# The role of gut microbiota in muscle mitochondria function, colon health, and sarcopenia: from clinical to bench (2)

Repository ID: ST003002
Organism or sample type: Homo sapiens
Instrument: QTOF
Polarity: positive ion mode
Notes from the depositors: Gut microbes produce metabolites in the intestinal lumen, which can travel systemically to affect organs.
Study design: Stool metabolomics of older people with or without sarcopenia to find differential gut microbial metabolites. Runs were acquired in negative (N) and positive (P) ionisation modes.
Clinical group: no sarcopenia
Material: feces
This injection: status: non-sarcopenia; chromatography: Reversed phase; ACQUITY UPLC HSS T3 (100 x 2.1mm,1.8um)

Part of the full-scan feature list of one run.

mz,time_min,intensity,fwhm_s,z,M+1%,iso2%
249.124,2.48,1.6e3,3,-,-,-
259.115,2.49,2.8e3,3,-,-,-
272.128,2.49,2.6e3,4,1,19,-
219.122,2.49,1.2e3,3,-,-,-
350.233,2.50,2.4e3,3,1,18,-
466.160,2.50,1.1e3,3,-,-,-
317.084,2.52,1.5e3,3,-,-,-
286.144,2.54,6.4e3,3,1,20,-
244.155,2.55,1.1e3,3,-,-,-
142.976,2.58,1.5e3,117,-,-,-
204.102,2.60,2.7e3,4,1,14,-
114.091,2.60,5.5e3,3,1,8,-
238.107,2.60,4.9e3,3,-,-,-
260.089,2.60,2.1e3,3,-,-,-
350.232,2.60,1.7e3,3,1,26,-
245.186,2.61,5.3e3,3,1,14,-
319.136,2.61,2.4e3,3,-,-,-
314.181,2.61,9.9e2,3,-,-,-
309.192,2.62,2.6e3,3,1,20,-
101.950,2.64,3.0e3,116,-,-,-
265.155,2.65,3.3e3,3,1,16,-
305.157,2.66,4.2e4,2,1,8,1
300.202,2.66,2.4e4,2,1,9,-
283.175,2.66,1.5e4,2,1,9,-
321.131,2.66,2.6e3,3,-,-,-
353.207,2.68,1.2e3,3,-,-,-
295.165,2.69,1.0e3,4,-,-,-
314.176,2.72,3.3e5,4,1,15,1
246.170,2.74,2.5e3,4,1,13,-
323.208,2.75,5.9e3,3,1,17,-
114.092,2.76,4.2e3,3,-,-,-
245.186,2.76,3.0e3,3,-,-,-
265.155,2.78,2.9e3,3,1,17,-
144.081,2.79,5.4e4,3,1,7,-
161.108,2.79,5.0e3,3,1,11,-
298.097,2.81,9.5e3,3,1,11,-
136.062,2.81,1.7e3,3,-,-,-
196.097,2.83,1.2e3,3,-,-,-
130.160,2.84,2.3e3,4,-,-,-
217.133,2.84,1.4e3,4,-,-,-
247.144,2.87,1.6e3,3,-,-,-
501.237,2.87,1.4e3,3,1,28,-
318.191,2.87,1.4e3,3,-,-,-
251.125,2.87,1.1e3,7,2,29,-
307.176,2.88,1.2e3,3,-,-,-
344.228,2.89,2.6e4,2,1,10,1
349.183,2.89,1.9e4,2,1,11,-
327.201,2.89,4.9e3,2,1,15,-
365.157,2.89,2.2e3,3,-,-,-
331.165,2.93,6.1e3,3,1,18,-
207.149,2.93,1.0e3,3,-,-,-
300.159,2.94,2.2e3,3,-,-,-
195.101,2.94,9.9e2,50,-,-,-
254.103,2.95,1.3e3,3,-,-,-
302.186,2.98,2.1e3,4,1,18,-
300.180,2.99,2.2e3,4,1,15,-
153.091,2.99,1.2e3,53,-,-,-
245.186,2.99,1.5e3,4,-,-,-
110.065,3.04,1.7e4,3,1,5,-
185.098,3.04,4.3e3,3,1,9,-
113.097,3.04,1.9e3,4,-,-,-
82.070,3.04,2.6e3,3,-,-,-
223.044,3.04,1.7e3,3,-,-,-
265.111,3.04,1.1e3,2,-,-,-
229.062,3.04,1.0e3,2,-,-,-
299.152,3.06,1.1e3,7,2,40,-
229.098,3.06,1.0e3,4,-,-,-
105.034,3.07,2.7e3,3,-,-,-
388.254,3.08,2.1e4,2,1,12,-
393.209,3.08,1.1e4,2,1,12,-
231.113,3.08,5.7e3,3,1,17,-
158.097,3.08,2.1e3,3,-,-,-
371.227,3.08,1.7e3,3,-,-,-
409.182,3.08,1.4e3,3,-,-,-
127.007,3.09,1.4e3,3,-,-,-
539.321,3.09,1.3e3,3,1,36,-
180.102,3.11,5.3e3,3,1,10,-
306.160,3.14,4.3e3,3,2,47,-
611.310,3.14,1.9e3,3,1,34,-
231.113,3.17,1.5e3,3,-,-,-
328.190,3.18,1.7e3,3,-,-,-
183.101,3.18,1.1e3,14,-,-,-
185.114,3.18,1.0e3,13,-,-,-
207.101,3.19,1.2e3,19,-,-,-
302.196,3.23,1.8e3,4,-,-,-
225.111,3.23,1.6e3,20,-,-,-
209.117,3.23,1.2e3,20,-,-,-
227.128,3.23,1.1e3,22,-,-,-
267.120,3.23,1.1e3,21,-,-,-
432.280,3.24,1.8e4,3,1,13,-
437.235,3.24,7.9e3,3,1,15,-
453.208,3.24,1.3e3,3,-,-,-
415.253,3.24,1.0e3,2,-,-,-
260.186,3.25,5.9e3,3,1,13,-
269.174,3.25,3.6e3,2,1,17,-
274.144,3.26,2.4e3,4,1,20,-
167.106,3.26,1.8e3,22,-,-,-
211.133,3.27,1.0e3,13,-,-,-
86.097,3.31,4.7e4,5,1,4,-
180.979,3.31,1.8e3,99,-,-,-
235.182,3.32,9.6e5,5,1,13,1
257.163,3.32,5.4e3,3,1,14,-
285.130,3.38,1.0e3,3,-,-,-
476.306,3.38,1.4e4,2,1,15,-
481.261,3.38,5.1e3,2,1,18,-
507.255,3.42,1.6e3,3,-,-,-
183.092,3.43,3.6e3,4,1,17,-
314.175,3.43,1.0e4,3,1,13,-
577.232,3.45,3.4e3,3,1,21,-
555.251,3.45,1.1e3,2,-,-,-
507.256,3.48,1.9e3,2,1,24,-
502.291,3.50,1.3e4,3,1,24,4
520.332,3.51,8.3e3,2,1,17,-
525.287,3.51,3.4e3,2,1,17,-
146.060,3.53,2.9e3,3,-,-,-
170.117,3.53,1.3e3,3,-,-,-
192.066,3.53,1.2e3,3,-,-,-
225.111,3.53,2.6e3,4,-,-,-
209.117,3.55,1.1e3,37,-,-,-
611.310,3.56,2.5e3,3,1,36,-
306.160,3.56,2.4e3,4,2,47,-
313.167,3.57,2.3e3,4,2,33,-
625.325,3.57,1.4e3,3,1,39,-
564.358,3.63,5.4e3,2,1,19,-
569.313,3.63,1.7e3,3,-,-,-
126.092,3.63,1.0e3,3,-,-,-
133.065,3.64,1.6e3,3,-,-,-
311.151,3.64,1.3e3,5,2,35,-
205.018,3.67,1.5e3,3,-,-,-
227.128,3.67,1.3e3,29,-,-,-
267.120,3.67,1.1e3,20,-,-,-
81.070,3.67,1.0e3,30,-,-,-
221.116,3.67,1.0e3,30,-,-,-
167.106,3.68,1.8e3,34,-,-,-
304.212,3.73,1.4e3,6,-,-,-
608.384,3.73,3.5e3,2,1,21,-
613.339,3.73,1.0e3,3,-,-,-
251.175,3.77,1.2e3,4,-,-,-
652.409,3.82,1.7e3,2,-,-,-
256.964,3.87,1.9e3,52,-,-,-
269.143,3.88,2.4e3,3,-,-,-
291.125,3.88,1.5e3,3,-,-,-
241.145,3.88,1.5e3,8,-,-,-
183.101,3.92,1.7e3,13,-,-,-
237.110,3.93,2.0e3,4,-,-,-
223.132,3.93,1.3e3,35,-,-,-
223.094,3.93,1.3e3,4,-,-,-
265.038,3.93,1.2e3,4,-,-,-
197.117,3.93,1.2e3,28,-,-,-
205.017,3.94,2.7e3,4,-,-,-
239.127,3.94,2.2e3,9,1,15,-
281.136,3.94,1.4e3,7,-,-,-
295.152,3.94,1.1e3,23,-,-,-
279.121,3.94,1.1e3,10,-,-,-
181.123,3.97,1.5e3,39,-,-,-
581.185,3.97,2.7e3,3,1,22,-
603.167,3.97,1.8e3,3,-,-,-
450.191,3.99,1.8e3,3,1,30,-
202.050,4.02,1.2e3,3,-,-,-
219.109,4.02,1.1e3,3,-,-,-
180.979,4.03,1.1e3,6,-,-,-
273.168,4.03,1.1e3,5,-,-,-
347.107,4.04,3.8e3,3,1,15,-
195.062,4.04,3.1e3,3,-,-,-
325.125,4.04,2.1e3,3,-,-,-
307.114,4.04,1.3e3,3,-,-,-
146.060,4.07,1.9e4,3,1,8,-
206.081,4.07,1.4e3,3,-,-,-
244.028,4.07,1.2e3,4,-,-,-
222.076,4.07,1.0e3,3,-,-,-
130.065,4.08,4.3e3,4,1,12,-
359.157,4.09,2.0e3,5,-,-,-
243.090,4.12,3.3e3,2,-,-,-
337.175,4.14,2.4e3,3,1,20,-
182.081,4.14,1.9e3,3,-,-,-
164.070,4.14,1.3e3,5,-,-,-
611.197,4.16,4.1e4,3,1,19,3
633.178,4.16,1.2e4,3,1,19,4
449.144,4.16,6.0e3,3,1,20,-
303.086,4.16,5.5e3,3,1,13,-
649.151,4.16,3.5e3,4,1,23,12
465.138,4.16,1.5e3,3,1,23,-
505.293,4.17,1.2e3,3,-,-,-
395.196,4.19,4.6e3,9,1,23,-
101.950,4.22,2.1e3,96,-,-,-
253.180,4.22,2.1e3,4,-,-,-
253.143,4.22,1.1e3,16,-,-,-
286.201,4.27,1.2e4,3,1,12,-
218.212,4.28,2.7e4,3,1,9,-
142.976,4.28,1.1e3,119,-,-,-
277.107,4.33,1.2e3,3,-,-,-
185.115,4.36,1.1e5,7,1,5,-
89.060,4.36,5.1e3,9,-,-,-
163.133,4.37,2.0e4,8,1,7,-
107.070,4.38,6.4e3,9,1,4,-
261.101,4.38,3.9e3,7,1,10,-
262.238,4.40,5.1e3,3,1,14,-
281.005,4.42,1.1e4,3,1,10,7
361.091,4.45,1.3e3,3,-,-,-
237.154,4.48,1.9e5,3,1,8,1
